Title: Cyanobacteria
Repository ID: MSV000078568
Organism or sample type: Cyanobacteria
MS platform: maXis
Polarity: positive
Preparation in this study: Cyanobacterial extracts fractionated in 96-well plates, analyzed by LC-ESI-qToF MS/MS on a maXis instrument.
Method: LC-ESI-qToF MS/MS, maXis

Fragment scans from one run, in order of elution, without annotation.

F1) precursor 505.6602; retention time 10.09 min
peak|MZ|Int.
1|155.148|75
2|233.112|77
3|244.067|74
4|253.014|79
5|260.253|68
6|289.078|82
7|305.342|63
8|381.958|70
9|400.464|67
10|411.490|70
11|417.475|67
12|428.508|75
13|437.388|65
14|437.464|189
15|438.431|84
16|438.477|121
17|441.119|70
18|441.541|81
19|459.476|75
20|503.555|112
21|503.764|79
22|505.661|1000

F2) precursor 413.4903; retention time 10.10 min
peak|MZ|Int.
1|109.127|247
2|133.137|166
3|134.137|71
4|147.156|66
5|159.160|115
6|161.174|153
7|171.168|69
8|172.167|71
9|190.182|75
10|231.279|66
11|245.302|68
12|255.281|147
13|256.282|66
14|301.221|289
15|302.222|138
16|371.268|244
17|395.473|541
18|396.480|236
19|402.062|74
20|411.361|83
21|411.464|94
22|413.489|1000

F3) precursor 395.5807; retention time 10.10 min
peak|MZ|Int.
1|95.113|131
2|107.114|136
3|109.133|170
4|123.155|144
5|125.164|217
6|133.135|231
7|135.148|219
8|144.136|150
9|145.138|200
10|147.156|131
11|149.179|144
12|150.067|133
13|159.160|431
14|168.169|131
15|201.218|139
16|255.272|336
17|285.335|150
18|301.368|136
19|309.291|144
20|353.235|133
21|393.318|1000
22|393.403|864

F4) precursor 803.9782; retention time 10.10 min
peak|MZ|Int.
1|137.105|92
2|181.170|81
3|192.149|79
4|227.010|228
5|301.221|104
6|301.251|83
7|302.232|130
8|329.230|94
9|413.377|1000
10|414.379|304
11|415.386|191
12|443.426|85
13|444.986|99
14|447.517|117
15|459.303|79
16|462.392|81
17|469.420|92
18|631.442|88
19|635.473|88
20|801.644|101
21|801.755|92
22|801.885|97

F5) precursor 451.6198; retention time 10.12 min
peak|MZ|Int.
1|192.111|311
2|197.158|205
3|213.209|232
4|228.286|205
5|229.012|205
6|294.228|253
7|356.783|284
8|358.197|205
9|370.314|253
10|371.272|247
11|372.262|269
12|381.381|358
13|382.443|226
14|385.266|448
15|413.357|1000
16|414.362|379
17|416.415|226
18|417.325|205
19|436.489|211
20|448.370|253
21|448.493|263
22|449.498|242

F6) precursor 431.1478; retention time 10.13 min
peak|MZ|Int.
1|91.070|67
2|109.126|80
3|125.057|92
4|127.137|74
5|133.112|73
6|159.004|163
7|164.090|99
8|217.152|74
9|227.004|1000
10|228.005|71
11|228.133|85
12|266.030|106
13|311.363|159
14|360.420|100
15|361.961|86
16|362.753|64
17|363.015|73
18|363.276|85
19|416.354|66
20|429.315|74
21|429.415|204
22|429.467|76

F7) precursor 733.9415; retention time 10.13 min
peak|MZ|Int.
1|159.004|635
2|173.006|635
3|198.145|762
4|200.995|667
5|201.037|714
6|227.004|1000
7|228.004|635
8|243.957|683
9|257.155|809
10|271.127|730
11|309.283|762
12|352.982|714
13|362.999|619
14|378.403|651
15|393.399|920
16|417.359|635
17|431.036|667
18|526.980|762
19|550.579|667
20|669.667|699
21|731.597|746
22|732.120|651

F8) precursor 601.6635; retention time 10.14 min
peak|MZ|Int.
1|117.078|485
2|137.090|455
3|138.123|1000
4|154.149|475
5|167.124|485
6|175.963|663
7|227.008|584
8|249.160|525
9|260.153|703
10|267.190|525
11|286.245|515
12|349.335|515
13|363.011|673
14|387.251|505
15|431.443|792
16|454.445|584
17|464.536|554
18|537.376|544
19|565.490|762
20|567.498|505
21|599.527|455
22|599.611|812

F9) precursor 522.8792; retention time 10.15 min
peak|MZ|Int.
1|157.190|323
2|170.932|472
3|227.056|433
4|251.013|488
5|275.311|331
6|323.018|362
7|369.117|346
8|387.042|339
9|428.716|378
10|439.024|417
11|455.487|504
12|455.529|315
13|458.716|394
14|465.805|346
15|488.564|331
16|489.562|323
17|504.544|346
18|512.275|346
19|520.076|394
20|520.548|346
21|520.818|1000
22|521.061|346

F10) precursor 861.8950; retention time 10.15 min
peak|MZ|Int.
1|159.035|224
2|161.169|233
3|181.168|242
4|203.234|242
5|227.045|265
6|231.274|238
7|244.280|242
8|320.996|296
9|347.102|229
10|363.081|233
11|389.028|229
12|397.410|265
13|409.412|318
14|410.413|296
15|414.412|350
16|450.404|238
17|475.396|1000
18|476.411|336
19|504.361|233
20|647.106|238
21|805.841|287
22|859.925|390

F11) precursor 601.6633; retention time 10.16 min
peak|MZ|Int.
1|135.105|360
2|138.152|567
3|159.037|573
4|166.158|1000
5|167.189|323
6|185.062|280
7|227.061|323
8|248.200|433
9|249.203|396
10|267.261|280
11|279.325|512
12|332.108|274
13|366.408|299
14|430.520|274
15|473.507|280
16|499.132|299
17|531.724|287
18|533.106|305
19|565.640|329
20|599.618|396
21|599.709|299
22|599.742|530

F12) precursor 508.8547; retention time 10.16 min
peak|MZ|Int.
1|135.177|289
2|159.034|289
3|172.190|363
4|173.154|281
5|188.182|407
6|201.248|363
7|210.209|378
8|259.232|363
9|338.012|304
10|371.331|511
11|374.339|281
12|375.063|289
13|441.498|1000
14|442.517|259
15|468.011|274
16|470.567|289
17|471.319|296
18|472.313|252
19|479.710|267
20|491.510|296
21|493.763|281
22|506.607|311
